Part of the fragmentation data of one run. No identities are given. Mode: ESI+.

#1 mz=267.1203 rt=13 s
108.962 (183)
126.973 (70)
127.974 (79)
138.972 (329)
139.975 (85)
140.971 (73)
144.983 (135)
154.967 (196)
155.968 (82)
162.994 (112)
172.977 (175)
182.962 (828)
183.964 (314)
184.960 (303)
190.989 (264)
192.989 (86)
200.972 (739)
201.974 (305)
202.971 (282)
218.983 (999)
219.984 (279)
220.981 (289)

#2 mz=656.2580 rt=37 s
138.054 (91)
139.054 (64)
181.060 (482)
182.080 (500)
183.083 (77)
184.100 (80)
194.091 (70)
195.078 (186)
199.072 (196)
211.110 (120)
212.103 (208)
221.091 (146)
239.102 (112)
240.096 (67)
258.108 (999)
259.112 (148)
271.131 (80)
306.094 (191)
330.167 (332)
331.168 (140)
420.161 (88)
515.210 (102)

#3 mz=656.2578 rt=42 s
74.061 (98)
138.054 (87)
172.036 (83)
181.060 (799)
182.081 (470)
183.084 (83)
194.095 (78)
195.076 (188)
198.084 (88)
199.070 (231)
211.106 (86)
212.103 (145)
221.090 (102)
239.103 (82)
258.109 (999)
259.111 (159)
271.130 (129)
306.095 (262)
330.166 (407)
331.169 (80)
420.161 (74)
515.210 (110)

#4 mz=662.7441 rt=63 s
91.039 (67)
126.053 (269)
138.055 (363)
144.064 (223)
168.063 (157)
183.029 (58)
184.062 (58)
186.077 (489)
188.079 (62)
196.061 (128)
204.086 (548)
214.077 (70)
226.070 (89)
273.109 (124)
274.115 (62)
291.118 (999)
292.124 (117)
418.185 (68)
436.191 (399)
622.031 (724)
623.030 (62)
639.281 (76)

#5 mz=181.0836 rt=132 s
72.938 (62)
91.054 (105)
93.069 (81)
95.084 (75)
97.968 (171)
103.053 (367)
112.957 (52)
113.966 (65)
118.943 (49)
120.081 (999)
121.029 (93)
121.065 (55)
121.085 (124)
123.081 (249)
131.973 (52)
153.062 (54)
153.138 (89)

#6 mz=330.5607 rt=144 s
84.081 (205)
130.086 (201)
134.061 (55)
144.044 (72)
162.055 (999)
163.059 (105)
174.023 (35)
184.007 (37)
200.001 (65)
202.018 (157)
208.060 (143)
218.011 (43)
220.029 (99)
238.037 (75)
246.007 (235)
254.034 (35)
256.050 (44)
264.017 (228)
268.191 (220)
269.195 (49)
282.029 (248)
300.040 (44)

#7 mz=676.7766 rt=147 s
99.044 (81)
101.059 (166)
111.044 (48)
127.039 (141)
138.054 (51)
141.055 (70)
159.065 (308)
168.067 (44)
186.076 (60)
204.086 (49)
208.059 (62)
333.165 (38)
418.217 (40)
423.033 (50)
462.208 (150)
466.237 (59)
469.033 (213)
470.032 (40)
621.295 (80)
665.289 (999)
666.292 (275)
667.300 (71)

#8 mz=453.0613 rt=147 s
110.071 (99)
120.081 (88)
136.074 (120)
155.117 (100)
156.076 (98)
162.054 (369)
190.048 (87)
202.018 (189)
208.062 (285)
238.041 (115)
244.088 (85)
246.007 (699)
247.012 (139)
256.050 (81)
264.018 (760)
265.019 (98)
282.030 (999)
283.031 (226)
288.206 (99)
300.035 (94)
451.262 (88)
453.058 (112)

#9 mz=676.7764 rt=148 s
99.044 (89)
101.059 (207)
111.042 (71)
113.059 (58)
127.038 (107)
129.055 (68)
138.054 (49)
139.038 (60)
141.053 (57)
159.064 (364)
160.067 (44)
182.048 (47)
186.076 (58)
204.087 (62)
418.223 (60)
462.209 (98)
469.034 (92)
536.247 (55)
621.297 (98)
665.288 (999)
666.292 (353)
667.290 (66)

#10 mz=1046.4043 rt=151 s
99.044 (558)
111.044 (288)
129.054 (854)
143.070 (756)
147.065 (652)
157.086 (413)
159.065 (254)
173.081 (276)
175.096 (691)
183.086 (266)
186.076 (401)
204.087 (581)
464.188 (304)
514.214 (252)
601.257 (702)
601.757 (460)
641.235 (384)
662.284 (284)
824.340 (583)
998.431 (474)
1027.422 (999)
1028.427 (405)

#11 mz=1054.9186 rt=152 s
99.043 (667)
129.055 (999)
143.070 (820)
147.065 (541)
157.085 (414)
173.079 (492)
175.096 (649)
183.086 (372)
186.077 (532)
204.086 (596)
329.142 (383)
464.188 (406)
541.212 (452)
601.261 (432)
641.235 (391)
662.287 (486)
824.346 (382)
998.431 (774)
1017.423 (549)
1017.916 (549)
1027.425 (453)
1028.423 (429)

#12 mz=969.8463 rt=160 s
129.055 (372)
133.049 (355)
138.055 (682)
145.049 (169)
160.097 (346)
163.060 (390)
165.076 (325)
168.066 (663)
182.045 (999)
183.086 (870)
218.103 (794)
260.076 (934)
295.102 (196)
406.135 (356)
577.701 (199)
650.731 (148)
678.236 (206)
895.332 (502)
896.332 (240)
913.339 (309)
937.305 (412)
938.311 (177)

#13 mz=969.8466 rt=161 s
126.055 (144)
129.054 (412)
133.049 (298)
138.055 (658)
160.098 (300)
163.060 (371)
165.075 (246)
168.065 (620)
182.045 (999)
183.086 (801)
218.102 (529)
260.077 (808)
295.102 (112)
346.113 (117)
406.133 (186)
577.707 (142)
678.239 (214)
895.330 (428)
896.335 (165)
913.345 (286)
937.308 (326)
938.304 (136)

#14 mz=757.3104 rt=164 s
126.054 (362)
138.055 (524)
144.066 (105)
156.102 (304)
168.065 (282)
174.113 (564)
181.060 (999)
186.076 (291)
199.070 (164)
200.056 (644)
204.086 (588)
259.092 (941)
260.095 (157)
289.103 (990)
290.107 (196)
320.171 (144)
350.147 (213)
399.141 (100)
462.170 (117)
608.264 (180)
754.326 (395)
755.332 (167)

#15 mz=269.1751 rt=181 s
79.054 (270)
91.054 (386)
93.071 (310)
105.070 (452)
107.086 (483)
110.071 (320)
121.101 (401)
123.080 (383)
131.086 (252)
133.100 (357)
137.059 (629)
137.109 (360)
144.080 (282)
145.100 (317)
149.100 (273)
163.122 (318)
175.122 (999)
177.060 (246)
179.105 (375)
209.106 (715)
223.127 (634)
228.040 (401)

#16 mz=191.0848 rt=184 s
107.049 (62)
128.050 (999)
129.052 (112)
131.084 (41)
133.100 (52)
135.045 (207)
144.045 (55)
146.060 (547)
147.062 (98)
149.107 (69)
150.117 (35)

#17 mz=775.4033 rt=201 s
117.102 (42)
171.113 (65)
199.107 (140)
200.140 (33)
203.102 (48)
211.106 (38)
228.135 (509)
229.139 (61)
251.107 (160)
282.145 (109)
300.157 (85)
327.202 (142)
334.142 (39)
352.152 (62)
413.183 (41)
431.199 (64)
449.208 (999)
450.210 (233)
451.207 (70)
548.274 (203)
549.274 (51)
775.401 (128)

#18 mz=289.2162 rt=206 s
119.085 (79)
121.100 (69)
129.071 (83)
130.065 (213)
135.117 (85)
144.081 (862)
145.085 (79)
146.060 (280)
146.098 (80)
154.064 (57)
155.073 (69)
156.080 (187)
158.094 (68)
167.072 (98)
168.082 (214)
169.088 (135)
170.096 (999)
171.101 (108)
180.081 (70)
182.098 (106)
188.071 (244)
253.196 (68)

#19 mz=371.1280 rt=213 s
86.096 (50)
95.084 (38)
105.069 (71)
109.102 (41)
110.071 (40)
120.080 (156)
133.065 (44)
136.074 (45)
138.092 (44)
143.085 (45)
146.063 (41)
148.075 (303)
149.085 (46)
158.062 (39)
166.086 (999)
167.089 (115)
173.129 (43)
197.077 (43)
216.127 (46)
228.034 (92)
239.084 (76)
369.204 (41)

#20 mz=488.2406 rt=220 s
86.097 (31)
108.045 (103)
120.081 (53)
122.060 (146)
126.055 (90)
138.055 (201)
148.039 (31)
166.050 (999)
167.053 (96)
170.118 (72)
295.165 (115)
341.170 (36)
488.240 (172)

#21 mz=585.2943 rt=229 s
116.071 (43)
120.081 (85)
122.060 (79)
126.055 (45)
138.055 (120)
166.050 (999)
167.053 (97)
182.081 (31)
251.139 (62)
295.166 (196)
296.170 (37)
323.162 (30)
541.267 (86)
585.293 (309)

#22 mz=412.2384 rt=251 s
81.071 (50)
95.086 (43)
107.084 (49)
109.102 (85)
117.033 (63)
125.096 (50)
131.085 (56)
145.028 (331)
147.044 (397)
148.047 (55)
159.119 (45)
171.103 (56)
177.055 (999)
178.059 (98)
218.118 (54)
235.142 (52)
265.154 (92)
277.218 (75)
279.233 (69)
341.248 (44)
393.226 (52)
412.240 (51)

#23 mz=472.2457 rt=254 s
110.071 (43)
124.076 (50)
156.077 (56)
168.066 (69)
180.102 (999)
181.105 (119)
303.171 (143)
304.175 (37)
347.162 (167)
348.165 (40)
469.311 (53)

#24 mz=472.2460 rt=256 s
124.076 (41)
168.066 (72)
180.103 (999)
181.106 (104)
303.172 (123)
347.161 (208)
348.165 (45)

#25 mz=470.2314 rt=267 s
116.072 (31)
133.103 (46)
137.061 (36)
139.051 (30)
145.103 (32)
156.080 (46)
180.103 (41)
228.048 (38)
259.108 (54)
261.126 (142)
317.152 (38)
345.146 (999)
346.148 (212)
467.288 (31)
468.309 (63)

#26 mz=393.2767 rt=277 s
95.086 (439)
107.085 (724)
109.102 (614)
119.086 (477)
121.102 (895)
131.084 (455)
133.102 (475)
145.101 (443)
147.081 (548)
147.117 (612)
159.117 (491)
161.133 (387)
163.075 (388)
169.101 (414)
187.112 (432)
201.092 (490)
243.175 (386)
271.169 (528)
328.227 (786)
357.256 (999)
358.244 (533)
375.267 (857)

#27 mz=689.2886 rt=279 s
180.102 (514)
181.106 (49)
299.141 (999)
300.143 (174)
303.172 (81)
305.188 (96)
379.098 (49)
397.107 (170)
398.113 (43)
464.221 (31)
591.322 (60)

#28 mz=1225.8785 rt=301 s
337.255 (54)
355.265 (470)
356.269 (124)
373.276 (999)
374.279 (257)
375.282 (35)
391.286 (165)
392.290 (43)
817.586 (44)

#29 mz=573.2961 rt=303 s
116.071 (94)
120.081 (66)
154.051 (48)
170.082 (149)
172.097 (53)
239.140 (61)
263.140 (210)
264.144 (40)
267.134 (36)
283.167 (999)
284.170 (159)
311.162 (273)
312.166 (47)
458.231 (63)

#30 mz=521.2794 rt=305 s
197.128 (42)
200.144 (31)
215.118 (61)
328.202 (35)
447.296 (673)
448.300 (169)
519.317 (999)

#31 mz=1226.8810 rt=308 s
355.266 (556)
356.269 (150)
373.276 (999)
374.279 (270)
375.282 (37)
391.287 (350)
392.290 (89)
817.587 (64)
818.592 (33)

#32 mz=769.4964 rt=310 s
81.071 (37)
95.086 (72)
109.102 (47)
123.118 (73)
137.133 (100)
151.148 (46)
173.133 (37)
195.139 (39)
209.156 (80)
223.170 (49)
261.223 (43)
279.233 (999)
280.237 (197)
355.266 (102)
356.268 (30)
373.276 (52)
391.287 (33)

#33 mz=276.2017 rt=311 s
81.071 (75)
93.070 (46)
95.086 (65)
97.064 (36)
109.102 (33)
119.085 (41)
135.117 (36)
171.038 (32)
173.052 (51)
201.048 (999)
202.051 (35)
219.058 (304)

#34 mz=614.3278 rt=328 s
146.059 (51)
148.074 (37)
180.103 (321)
181.107 (36)
202.086 (589)
203.088 (49)
281.166 (45)
303.173 (117)
313.155 (999)
314.158 (133)
315.170 (247)
316.175 (30)
325.155 (480)
326.158 (68)
327.170 (68)
329.120 (44)
347.131 (55)
365.142 (34)
367.164 (35)
490.235 (46)
508.215 (36)

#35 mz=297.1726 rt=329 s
106.065 (70)
108.081 (68)
110.061 (203)
120.081 (99)
124.075 (153)
125.085 (216)
126.091 (216)
131.074 (700)
132.080 (99)
136.076 (107)
138.092 (117)
140.078 (88)
154.077 (364)
164.072 (171)
166.087 (999)
167.090 (132)
179.095 (112)
180.103 (796)
181.106 (62)
211.126 (63)
271.146 (198)
285.162 (81)

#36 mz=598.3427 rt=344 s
162.056 (999)
163.059 (96)
180.104 (68)
190.051 (444)
191.055 (74)
208.062 (583)
209.065 (62)
343.264 (76)
355.265 (49)

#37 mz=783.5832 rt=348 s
145.102 (35)
245.157 (34)
293.250 (226)
294.253 (45)
309.261 (574)
310.264 (141)
315.232 (110)
327.272 (31)
333.243 (55)
337.256 (214)
338.259 (60)
355.266 (870)
356.270 (236)
357.279 (77)
373.277 (999)
374.280 (276)
375.284 (41)
391.288 (411)
392.291 (113)
413.268 (40)

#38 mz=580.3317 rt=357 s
123.043 (71)
123.083 (48)
146.061 (999)
147.064 (102)
147.118 (65)
149.134 (43)
159.118 (112)
162.056 (797)
163.059 (123)
174.057 (568)
175.059 (93)
190.051 (505)
191.054 (65)
192.068 (655)
193.069 (82)
208.062 (566)
209.069 (68)
335.220 (106)
337.255 (77)
355.266 (952)
356.270 (261)
373.280 (57)

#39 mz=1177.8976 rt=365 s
339.271 (150)
340.275 (38)
357.282 (999)
358.285 (640)
359.289 (79)
375.293 (472)
376.296 (123)
393.303 (55)
767.589 (83)
768.592 (45)
785.600 (317)
786.603 (227)
787.606 (59)

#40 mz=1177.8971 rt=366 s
339.272 (90)
357.283 (999)
358.286 (386)
359.289 (45)
375.293 (262)
376.296 (69)
767.589 (41)
785.600 (202)
786.604 (104)

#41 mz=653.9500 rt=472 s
103.039 (331)
108.087 (240)
115.076 (310)
117.093 (999)
123.042 (645)
137.059 (456)
147.067 (343)
153.055 (225)
175.135 (622)
181.087 (401)
193.091 (259)
197.082 (280)
209.080 (263)
233.178 (398)
311.147 (240)
329.163 (283)
361.189 (260)
389.255 (371)
477.274 (265)
535.321 (254)
651.363 (225)
651.402 (350)

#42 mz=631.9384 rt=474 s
87.046 (301)
103.040 (564)
111.081 (331)
117.093 (490)
123.043 (436)
123.080 (390)
137.058 (445)
159.119 (301)
175.134 (595)
179.068 (320)
181.086 (578)
193.085 (371)
195.100 (445)
197.080 (595)
237.109 (291)
255.122 (315)
295.156 (305)
311.155 (315)
329.161 (999)
605.414 (358)
607.372 (303)
629.438 (340)

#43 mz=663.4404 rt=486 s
87.046 (37)
99.044 (40)
99.083 (37)
115.076 (36)
117.092 (91)
123.042 (40)
137.058 (40)
163.074 (43)
175.134 (61)
179.106 (46)
195.100 (61)
197.081 (72)
209.082 (30)
211.095 (36)
255.126 (48)
269.139 (34)
307.152 (34)
375.204 (36)
433.249 (46)
491.288 (44)
661.475 (51)
663.436 (999)

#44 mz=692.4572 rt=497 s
103.039 (28)
115.078 (21)
117.092 (66)
123.041 (45)
123.082 (47)
137.059 (34)
157.106 (22)
175.133 (36)
181.086 (25)
186.127 (26)
197.078 (32)
211.096 (29)
233.176 (22)
237.112 (33)
329.161 (63)
375.197 (28)
385.186 (26)
389.252 (24)
433.243 (35)
607.373 (23)
663.451 (30)
692.455 (999)

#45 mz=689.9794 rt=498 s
108.087 (405)
115.077 (397)
117.092 (720)
123.041 (720)
137.058 (703)
157.104 (449)
175.134 (653)
181.084 (698)
183.064 (486)
197.080 (999)
209.080 (581)
233.176 (716)
237.110 (591)
255.123 (408)
271.119 (400)
329.159 (649)
341.158 (432)
369.190 (405)
385.186 (474)
389.257 (588)
433.245 (479)
549.328 (405)

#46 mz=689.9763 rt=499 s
95.086 (385)
117.092 (482)
123.043 (779)
137.059 (764)
179.105 (504)
181.084 (788)
195.101 (461)
197.080 (446)
211.097 (369)
221.117 (399)
233.177 (363)
253.108 (407)
255.124 (659)
295.153 (408)
313.164 (417)
329.158 (999)
341.164 (419)
345.152 (390)
367.177 (383)
385.187 (439)
403.199 (425)
415.200 (410)

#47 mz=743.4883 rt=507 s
99.080 (41)
117.091 (76)
123.042 (103)
137.057 (71)
157.123 (38)
175.134 (66)
181.083 (53)
195.101 (50)
197.080 (58)
211.096 (63)
237.111 (39)
251.123 (37)
255.122 (61)
267.118 (74)
269.138 (37)
271.114 (44)
341.160 (40)
385.183 (59)
477.267 (39)
709.435 (50)
741.401 (53)
743.487 (999)

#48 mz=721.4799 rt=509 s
117.090 (142)
123.042 (181)
123.081 (68)
137.056 (58)
175.133 (44)
181.085 (93)
183.065 (51)
193.085 (48)
195.100 (46)
197.079 (120)
209.079 (55)
211.096 (69)
233.177 (46)
237.108 (65)
267.124 (57)
323.148 (45)
329.163 (74)
387.202 (41)
389.251 (47)
665.416 (42)
719.518 (44)
721.472 (999)

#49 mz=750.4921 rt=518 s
97.065 (28)
117.090 (85)
123.042 (41)
137.057 (27)
157.102 (28)
175.132 (51)
181.083 (61)
186.121 (34)
195.102 (31)
197.080 (31)
233.175 (48)
237.114 (28)
255.120 (49)
271.115 (27)
325.161 (29)
329.158 (34)
389.251 (39)
447.293 (33)
491.287 (33)
747.475 (48)
747.820 (43)
750.490 (999)

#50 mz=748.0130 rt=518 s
97.065 (536)
99.081 (696)
103.039 (340)
115.074 (326)
117.091 (999)
123.041 (802)
123.081 (390)
137.057 (514)
157.102 (389)
175.133 (930)
179.104 (345)
195.097 (340)
197.079 (328)
209.079 (504)
211.092 (388)
233.176 (605)
271.120 (343)
311.145 (353)
329.159 (428)
387.202 (423)
389.255 (377)
447.294 (499)

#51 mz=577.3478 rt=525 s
95.085 (59)
97.065 (51)
109.101 (48)
121.101 (48)
123.041 (152)
123.080 (54)
123.118 (43)
137.056 (64)
139.074 (42)
179.067 (47)
181.081 (63)
193.084 (61)
195.101 (68)
197.080 (66)
209.079 (50)
223.093 (41)
237.109 (46)
255.119 (75)
329.159 (65)
574.452 (44)
575.424 (73)
577.347 (999)

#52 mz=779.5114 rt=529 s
115.075 (70)
117.091 (72)
123.042 (60)
137.057 (42)
175.132 (78)
181.081 (42)
186.124 (50)
197.077 (50)
211.091 (50)
233.173 (57)
329.157 (41)
380.244 (51)
389.252 (67)
403.190 (52)
438.285 (66)
438.789 (42)
447.291 (110)
467.303 (60)
496.325 (51)
505.329 (50)
525.350 (65)
779.510 (999)

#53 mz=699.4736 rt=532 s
99.043 (69)
117.090 (88)
123.041 (171)
133.084 (66)
137.056 (108)
139.073 (63)
181.082 (75)
195.097 (104)
197.078 (152)
209.080 (110)
223.092 (85)
237.108 (68)
255.122 (85)
267.116 (78)
283.112 (70)
295.151 (66)
329.156 (110)
381.185 (85)
383.201 (66)
385.183 (68)
563.380 (66)
699.473 (999)

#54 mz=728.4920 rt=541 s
115.074 (36)
117.090 (48)
123.040 (101)
137.057 (55)
175.129 (54)
181.084 (38)
193.082 (45)
195.100 (46)
197.077 (70)
209.079 (40)
221.115 (38)
237.109 (35)
255.120 (56)
267.119 (47)
329.155 (40)
385.180 (39)
389.247 (58)
447.292 (67)
505.331 (47)
621.409 (48)
679.457 (50)
728.493 (999)

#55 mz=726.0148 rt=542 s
115.075 (569)
117.089 (999)
123.040 (918)
133.084 (347)
137.057 (644)
157.119 (478)
175.130 (805)
181.081 (474)
195.098 (408)
197.077 (685)
209.075 (455)
211.092 (344)
233.173 (484)
237.107 (478)
251.125 (347)
267.117 (415)
329.156 (436)
367.169 (374)
389.249 (416)
447.292 (468)
505.330 (517)
563.372 (511)

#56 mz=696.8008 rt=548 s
115.075 (658)
117.090 (674)
123.040 (949)
133.085 (682)
137.056 (642)
175.131 (572)
181.082 (533)
193.083 (539)
195.097 (630)
197.078 (793)
209.076 (661)
237.107 (734)
253.101 (473)
255.120 (533)
267.116 (459)
271.111 (663)
295.151 (449)
309.164 (445)
329.152 (572)
337.157 (485)
369.183 (452)
554.508 (999)

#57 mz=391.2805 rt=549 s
79.053 (40)
97.065 (42)
109.061 (63)
109.099 (40)
121.098 (44)
123.039 (56)
123.080 (61)
137.092 (32)
149.022 (999)
150.025 (118)
153.088 (34)
177.091 (32)
181.079 (38)
193.078 (31)
209.078 (34)
237.105 (36)
333.270 (31)
335.181 (53)
389.186 (35)
389.229 (32)
389.298 (69)
391.285 (61)

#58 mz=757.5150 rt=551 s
115.074 (29)
117.090 (75)
123.040 (42)
137.057 (27)
175.131 (65)
181.081 (38)
193.083 (24)
197.080 (35)
209.077 (35)
211.092 (23)
233.174 (25)
237.108 (28)
253.106 (25)
255.120 (32)
385.179 (25)
389.244 (41)
447.287 (68)
505.330 (48)
563.370 (37)
679.451 (37)
737.496 (26)
757.513 (999)

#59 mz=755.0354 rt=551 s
87.043 (282)
99.079 (305)
115.074 (367)
117.090 (999)
123.040 (581)
137.056 (321)
157.121 (308)
175.132 (751)
181.083 (373)
193.083 (338)
197.076 (452)
233.172 (282)
253.140 (310)
267.117 (295)
341.156 (272)
389.249 (506)
447.285 (564)
505.333 (651)
563.370 (481)
621.416 (282)
679.456 (347)
737.499 (305)

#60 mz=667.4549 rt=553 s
97.066 (469)
115.075 (452)
117.090 (912)
123.041 (999)
137.055 (797)
175.130 (601)
181.082 (742)
195.101 (544)
197.079 (687)
211.090 (406)
221.112 (449)
223.092 (426)
237.108 (475)
253.140 (453)
255.120 (506)
267.119 (432)
293.134 (416)
307.150 (405)
329.155 (643)
389.251 (518)
447.293 (460)
563.371 (540)

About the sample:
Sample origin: Mus musculus
Instrument: maXis
Study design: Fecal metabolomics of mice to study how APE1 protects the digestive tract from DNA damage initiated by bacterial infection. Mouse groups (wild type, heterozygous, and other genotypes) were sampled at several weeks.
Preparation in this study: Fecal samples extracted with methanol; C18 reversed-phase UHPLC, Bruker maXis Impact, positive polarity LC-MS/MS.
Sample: material: feces; extract: methanol; method: C18 RP-UHPLC, positive mode, maXis Impact
Study: SEED Mouse Fecal
Tags: mouse, fecal, SEED
MassIVE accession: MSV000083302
